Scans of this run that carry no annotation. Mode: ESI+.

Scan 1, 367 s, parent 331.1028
79.057 (12) / 81.073 (11) / 91.054 (8) / 103.054 (27) / 109.064 (11) / 119.048 (10) / 131.049 (100) / 132.053 (11) / 137.061 (6) / 147.044 (6) / 149.059 (6) / 193.069 (5)

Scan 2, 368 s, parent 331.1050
77.037 (4) / 79.053 (6) / 81.070 (8) / 91.053 (4) / 93.069 (2) / 95.053 (3) / 103.052 (26) / 104.055 (5) / 109.061 (8) / 131.049 (100) / 132.051 (11) / 137.059 (13) / 147.043 (2) / 149.057 (7) / 165.057 (5) / 183.065 (2) / 193.124 (3) / 221.135 (2) / 235.118 (2)

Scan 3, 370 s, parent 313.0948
103.053 (39) / 131.048 (100) / 132.051 (17) / 137.059 (5)

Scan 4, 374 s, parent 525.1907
83.049 (2) / 95.089 (3) / 111.041 (2) / 123.078 (2) / 145.028 (4) / 166.032 (2) / 169.087 (3) / 177.054 (100) / 178.055 (15) / 195.069 (4) / 321.093 (5) / 327.138 (2) / 339.112 (16) / 340.110 (4)

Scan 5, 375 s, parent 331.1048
77.040 (2) / 79.056 (4) / 81.071 (7) / 91.054 (6) / 103.054 (17) / 109.063 (10) / 119.049 (4) / 131.049 (100) / 132.052 (11) / 137.059 (7) / 149.058 (3) / 165.058 (3)

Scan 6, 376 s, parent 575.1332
177.055 (100) / 178.060 (14) / 193.143 (2) / 195.064 (3) / 201.041 (4) / 203.022 (3) / 321.092 (5) / 339.109 (13) / 340.112 (5) / 357.122 (3)

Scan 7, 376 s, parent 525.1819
101.057 (3) / 145.028 (3) / 151.080 (5) / 169.089 (4) / 177.055 (100) / 178.057 (15) / 178.199 (2) / 195.063 (6) / 321.102 (6) / 339.100 (15) / 340.109 (3)

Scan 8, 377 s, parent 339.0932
81.032 (6) / 85.027 (5) / 109.030 (8) / 117.035 (6) / 137.068 (8) / 145.027 (32) / 146.025 (8) / 164.040 (5) / 177.054 (100) / 178.057 (12) / 291.103 (6) / 321.095 (6)

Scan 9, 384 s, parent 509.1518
103.053 (2) / 131.048 (24) / 132.054 (3) / 135.047 (2) / 145.041 (5) / 147.044 (4) / 163.043 (8) / 177.055 (100) / 178.058 (15) / 181.049 (6) / 195.068 (2) / 321.098 (7) / 322.104 (2) / 339.107 (8) / 340.109 (3)

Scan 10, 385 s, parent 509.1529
85.031 (4) / 107.052 (2) / 131.051 (41) / 132.052 (4) / 135.045 (5) / 145.027 (6) / 147.042 (4) / 149.063 (2) / 153.051 (3) / 163.038 (21) / 164.043 (3) / 177.055 (100) / 178.058 (22) / 179.059 (3) / 181.049 (14) / 311.086 (3) / 321.098 (10) / 322.101 (3) / 329.091 (3) / 339.110 (7) / 340.120 (3)

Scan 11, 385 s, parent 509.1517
85.027 (7) / 103.055 (3) / 131.049 (53) / 132.053 (7) / 135.045 (8) / 145.042 (2) / 147.046 (3) / 153.056 (3) / 163.040 (18) / 164.041 (2) / 177.054 (100) / 178.058 (14) / 181.048 (11) / 283.110 (2) / 311.091 (2) / 321.103 (5) / 322.103 (4) / 329.093 (3) / 339.106 (5) / 340.105 (5)

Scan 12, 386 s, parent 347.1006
77.038 (3) / 79.058 (5) / 81.072 (4) / 95.009 (2) / 103.057 (8) / 107.050 (8) / 131.048 (100) / 132.053 (12) / 135.044 (22) / 149.058 (4) / 163.038 (11)

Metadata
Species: Eremophila oppositifolia
MS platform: micrOTOF-Q II
Preparation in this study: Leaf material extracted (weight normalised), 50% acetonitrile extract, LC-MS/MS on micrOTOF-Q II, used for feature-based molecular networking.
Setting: eremean
Phylogenetic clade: h
Material: leaf extract
Project: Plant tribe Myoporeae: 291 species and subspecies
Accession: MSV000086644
